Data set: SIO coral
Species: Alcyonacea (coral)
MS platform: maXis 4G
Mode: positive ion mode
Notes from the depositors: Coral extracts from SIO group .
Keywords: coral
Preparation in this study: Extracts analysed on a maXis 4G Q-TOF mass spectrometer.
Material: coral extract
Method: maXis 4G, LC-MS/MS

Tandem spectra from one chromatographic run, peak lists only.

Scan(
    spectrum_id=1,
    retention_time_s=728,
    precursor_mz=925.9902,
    mass=[925.989, 908.996, 907.972, 657.589, 628.564, 627.555, 598.536, 597.529, 574.495, 551.506, 543.495, 542.491, 541.481, 539.498, 538.494, 537.484, 528.454, 527.459],
    rel=[100, 12, 19, 13, 22, 17, 12, 19, 11, 16, 11, 52, 24, 15, 13, 12, 14, 32]
)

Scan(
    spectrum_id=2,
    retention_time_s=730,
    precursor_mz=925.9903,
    mass=[925.988, 907.977, 657.586, 628.564, 627.562, 597.526, 555.501, 552.525, 551.503, 543.493, 542.489, 541.484, 539.496, 538.489, 537.483, 528.462, 527.456, 483.445],
    rel=[100, 17, 15, 31, 34, 18, 15, 13, 22, 12, 65, 20, 20, 15, 14, 13, 38, 10]
)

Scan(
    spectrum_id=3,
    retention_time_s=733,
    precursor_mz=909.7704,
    mass=[906.791, 905.787, 904.782, 664.472, 663.469, 662.466, 661.459, 631.400, 607.433, 577.411, 576.408, 575.403, 548.408, 521.370, 520.370, 516.372, 493.374, 461.340],
    rel=[48, 100, 30, 12, 51, 39, 14, 17, 13, 33, 34, 14, 14, 29, 13, 25, 13, 14]
)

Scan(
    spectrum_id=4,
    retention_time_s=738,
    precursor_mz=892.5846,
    mass=[890.578, 889.576, 888.573, 887.569, 829.553, 828.547, 594.276, 593.271, 576.268],
    rel=[15, 57, 100, 7, 3, 5, 2, 2, 3]
)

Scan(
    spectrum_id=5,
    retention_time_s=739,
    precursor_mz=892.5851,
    mass=[890.578, 889.576, 888.574, 887.567, 829.551, 828.552, 594.277, 576.268],
    rel=[19, 59, 100, 7, 3, 4, 2, 2]
)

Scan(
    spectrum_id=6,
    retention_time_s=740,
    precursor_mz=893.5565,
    mass=[893.557, 891.577, 890.576, 889.575, 888.571, 830.552, 829.549, 594.278, 577.269, 576.269, 575.266, 540.244, 539.239, 535.255, 534.254, 517.258, 516.252, 431.194],
    rel=[16, 17, 42, 100, 18, 5, 7, 6, 5, 4, 8, 15, 48, 4, 4, 4, 4, 4]
)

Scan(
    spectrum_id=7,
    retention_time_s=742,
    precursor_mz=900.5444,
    mass=[886.567, 661.302, 635.284, 607.286, 606.283, 593.273, 576.265, 575.266, 548.278, 547.270, 521.247, 520.246, 519.238, 515.245, 505.224, 492.250, 460.225, 459.218],
    rel=[11, 31, 28, 27, 76, 12, 12, 36, 19, 13, 22, 100, 53, 10, 18, 30, 27, 12]
)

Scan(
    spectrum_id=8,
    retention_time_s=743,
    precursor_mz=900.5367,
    mass=[886.556, 661.301, 635.287, 607.289, 606.285, 593.278, 576.268, 575.265, 548.276, 533.253, 521.248, 520.247, 519.238, 515.244, 505.222, 492.253, 460.226, 459.216],
    rel=[15, 37, 21, 19, 66, 19, 16, 40, 16, 12, 18, 100, 45, 18, 16, 27, 25, 13]
)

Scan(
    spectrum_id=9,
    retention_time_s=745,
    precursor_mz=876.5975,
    mass=[874.584, 873.579, 872.577, 871.573, 596.283, 595.281, 594.363, 594.278, 593.273, 592.267, 536.262, 535.263, 534.256, 533.252, 505.224, 460.220],
    rel=[20, 79, 100, 10, 5, 35, 2, 90, 75, 24, 4, 13, 39, 29, 2, 6]
)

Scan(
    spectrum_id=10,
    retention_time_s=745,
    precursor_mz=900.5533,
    mass=[703.346, 662.305, 661.301, 635.288, 607.287, 606.281, 576.268, 575.263, 548.276, 547.268, 521.251, 520.246, 519.239, 515.243, 505.224, 492.251, 461.230, 460.226],
    rel=[18, 21, 83, 21, 22, 91, 30, 100, 27, 23, 31, 91, 54, 38, 23, 28, 16, 39]
)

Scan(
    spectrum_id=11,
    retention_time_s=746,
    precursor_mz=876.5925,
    mass=[874.579, 873.579, 872.576, 871.570, 596.281, 595.282, 595.214, 594.278, 593.273, 592.270, 536.265, 535.260, 534.259, 533.253, 521.246, 460.221],
    rel=[18, 60, 100, 9, 7, 39, 2, 92, 68, 24, 3, 16, 42, 29, 2, 4]
)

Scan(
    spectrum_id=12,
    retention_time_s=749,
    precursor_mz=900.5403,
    mass=[662.305, 661.302, 660.294, 606.283, 593.275, 576.267, 575.265, 548.273, 547.270, 520.247, 519.238, 516.247, 515.244, 492.250, 487.250, 473.233, 460.225, 459.215],
    rel=[12, 44, 6, 8, 5, 23, 100, 11, 32, 17, 9, 5, 14, 7, 5, 4, 5, 5]
)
